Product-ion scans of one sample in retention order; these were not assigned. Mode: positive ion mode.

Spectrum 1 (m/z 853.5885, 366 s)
Mass	I(rel)
115.0718	41
208.1309	41
267.1647	38
275.1962	42
306.1439	38
419.2949	44
795.3893	39
848.0130	39
849.5656	73
849.6590	77
850.5596	58
851.4406	39
851.6276	44
853.5887	999

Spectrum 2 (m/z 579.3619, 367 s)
Mass	I(rel)
89.0587	480
133.0842	999
175.1004	301
177.1110	347
188.1026	322
210.1144	330
247.2070	235
270.1469	238
377.2505	224
407.1961	280
523.2955	260
577.3132	365
577.6963	291
579.3600	305

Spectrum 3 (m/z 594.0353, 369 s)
Mass	I(rel)
85.1016	381
87.0440	307
89.0587	886
121.0637	469
133.0872	999
144.0768	264
177.1120	520
188.1023	341
221.1347	347
247.2058	385
407.2033	285
451.2269	364
586.3758	305
594.0343	554

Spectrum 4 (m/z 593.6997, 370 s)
Mass	I(rel)
80.0551	177
85.1030	186
89.0579	418
102.0672	187
127.1505	160
133.0852	999
166.0887	199
177.1130	469
188.1044	157
221.1392	162
247.2048	284
291.2300	237
451.2313	174
593.6939	320

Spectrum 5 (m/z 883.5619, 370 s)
Mass	I(rel)
89.0603	37
133.0848	16
227.2004	123
228.2038	62
683.3861	16
705.9304	14
879.5607	35
879.6069	53
880.0568	19
880.6199	28
881.4163	30
881.5289	102
882.0347	88
883.5630	999

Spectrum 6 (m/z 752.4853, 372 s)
Mass	I(rel)
89.0588	44
133.0855	36
177.1122	26
227.2017	39
228.2057	17
265.1661	16
291.2319	18
551.3029	30
749.4478	150
749.9531	119
750.4511	67
750.9584	23
752.4850	999

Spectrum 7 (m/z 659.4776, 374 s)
Mass	I(rel)
89.0594	61
133.0862	76
177.1117	38
227.2004	999
228.2041	149
463.2495	22
641.4477	137
642.4530	51
659.4772	233

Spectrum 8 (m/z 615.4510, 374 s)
Mass	I(rel)
89.0598	48
133.0860	49
227.2005	999
228.2038	137
597.4199	105
598.4258	36
615.4515	112

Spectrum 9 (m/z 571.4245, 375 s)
Mass	I(rel)
89.0593	41
133.0857	45
177.1118	22
227.2007	999
228.2046	144
553.3962	122
554.3975	40
571.4260	81

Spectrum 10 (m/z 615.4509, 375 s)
Mass	I(rel)
89.0593	51
133.0862	60
177.1127	25
227.2007	999
228.2042	154
597.4210	168
598.4254	64
615.4513	171

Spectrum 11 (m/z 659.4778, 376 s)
Mass	I(rel)
89.0593	46
133.0854	63
177.1115	25
227.2006	999
228.2042	150
463.2517	21
641.4477	89
642.4543	35
659.4774	138

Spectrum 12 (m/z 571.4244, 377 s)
Mass	I(rel)
89.0595	41
133.0853	47
227.2007	999
228.2036	161
553.3949	140
554.4001	45
571.4244	82

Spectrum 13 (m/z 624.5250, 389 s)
Mass	I(rel)
323.2556	999
324.2594	210
325.2629	24
540.0048	21
622.0290	269

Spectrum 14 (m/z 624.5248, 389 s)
Mass	I(rel)
323.2556	999
324.2589	199
325.2613	32
540.0038	21
622.0287	316

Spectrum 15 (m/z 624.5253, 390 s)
Mass	I(rel)
323.2555	999
324.2592	206
325.2622	28
540.0060	30
622.0281	414

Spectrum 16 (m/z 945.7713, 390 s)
Mass	I(rel)
341.2081	33
345.2378	999
346.2418	178
347.2475	36
641.4936	25
645.4988	167
646.5066	69

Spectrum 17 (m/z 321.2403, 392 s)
Mass	I(rel)
83.0849	520
95.0822	679
109.1037	540
133.0632	479
185.1594	460
208.2084	959
237.1439	739
261.1762	520
262.2573	999
266.2680	520
283.2550	819
283.2814	719
299.1321	899
319.2272	719

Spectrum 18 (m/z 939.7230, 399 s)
Mass	I(rel)
343.2220	999
344.2253	210
345.2257	23
641.4726	249
642.4752	68

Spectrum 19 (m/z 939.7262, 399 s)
Mass	I(rel)
343.2222	999
344.2250	156
345.2289	33
641.4742	273
642.4771	107

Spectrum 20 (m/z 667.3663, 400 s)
Mass	I(rel)
253.2174	107
321.2455	92
325.2713	123
367.2618	133
427.2855	129
487.2986	108
523.4673	118
545.3549	86
547.3273	325
607.3469	221
608.3538	95
663.4443	82
665.3828	270
667.3652	999

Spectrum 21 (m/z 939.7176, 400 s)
Mass	I(rel)
343.2226	999
344.2260	162
345.2287	26
641.4723	298
642.4767	136
643.4832	31
937.4823	20

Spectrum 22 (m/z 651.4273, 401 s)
Mass	I(rel)
133.0857	100
325.2757	132
351.1667	163
352.1689	94
352.2854	118
353.1740	337
354.1744	110
369.1834	101
371.1878	999
372.1889	241
373.1926	98
648.4019	180
649.4416	99
651.4282	693

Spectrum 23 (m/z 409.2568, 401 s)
Mass	I(rel)
89.0580	64
145.0998	62
153.0975	62
157.1002	57
171.1398	72
215.0957	55
231.2121	72
239.1495	52
347.2214	72
349.1889	55
349.2411	262
352.2808	64
392.1887	88
409.2575	999

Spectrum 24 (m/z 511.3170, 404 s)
Mass	I(rel)
81.0352	81
89.0610	140
133.0847	206
142.0265	301
227.1983	134
253.2185	127
255.2320	999
256.2355	146
291.2429	144
467.2824	91
500.3282	91
508.2832	114
509.2926	191
511.3232	976

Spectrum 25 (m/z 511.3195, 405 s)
Mass	I(rel)
89.0582	185
121.1048	63
133.0846	78
142.0264	79
166.0933	61
211.2071	70
221.1365	100
227.2028	202
228.2038	84
255.2316	457
327.1994	49
508.3084	55
509.3174	139
511.3197	999

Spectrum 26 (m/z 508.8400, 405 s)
Mass	I(rel)
89.0602	154
133.0819	125
142.0266	152
147.1182	73
165.0892	94
227.2007	293
253.2198	87
255.2320	999
256.2316	249
381.2538	98
447.2762	95
500.3253	76
506.2979	77
507.2946	364

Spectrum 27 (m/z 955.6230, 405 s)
Mass	I(rel)
89.0587	77
157.1013	41
255.2336	175
256.2376	125
300.2566	40
775.4233	38
897.4531	44
951.5612	37
951.6603	69
952.5781	64
952.6629	76
953.4927	63
953.5583	76
955.6158	999

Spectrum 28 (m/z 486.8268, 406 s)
Mass	I(rel)
89.0602	73
133.0853	172
163.0678	51
177.1162	56
211.2077	68
221.1434	52
233.2176	51
255.2321	999
256.2346	160
257.2465	68
275.2224	56
293.1992	51
485.3058	290
486.8301	52

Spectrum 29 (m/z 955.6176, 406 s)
Mass	I(rel)
177.1113	35
178.1157	25
253.2039	39
255.2359	172
256.2379	107
495.3028	26
609.3983	29
899.5741	27
934.6140	26
951.6570	89
952.6101	27
952.6654	36
953.5312	54
955.6175	999

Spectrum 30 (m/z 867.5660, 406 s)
Mass	I(rel)
87.0434	9
227.1890	8
255.2344	62
256.2343	59
846.5881	10
863.5276	12
863.6152	71
864.5312	16
864.6156	59
865.5012	13
865.5460	17
865.6143	9
866.0377	9
867.5679	999

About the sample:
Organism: Homo sapiens
Mass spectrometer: maXis
Study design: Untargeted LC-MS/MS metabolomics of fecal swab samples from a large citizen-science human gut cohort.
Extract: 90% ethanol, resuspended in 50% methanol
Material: feces
Clinical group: unhealthy (not otherwise specified)
Study: AmericanGut3K dataset
Keywords: Fecal
MassIVE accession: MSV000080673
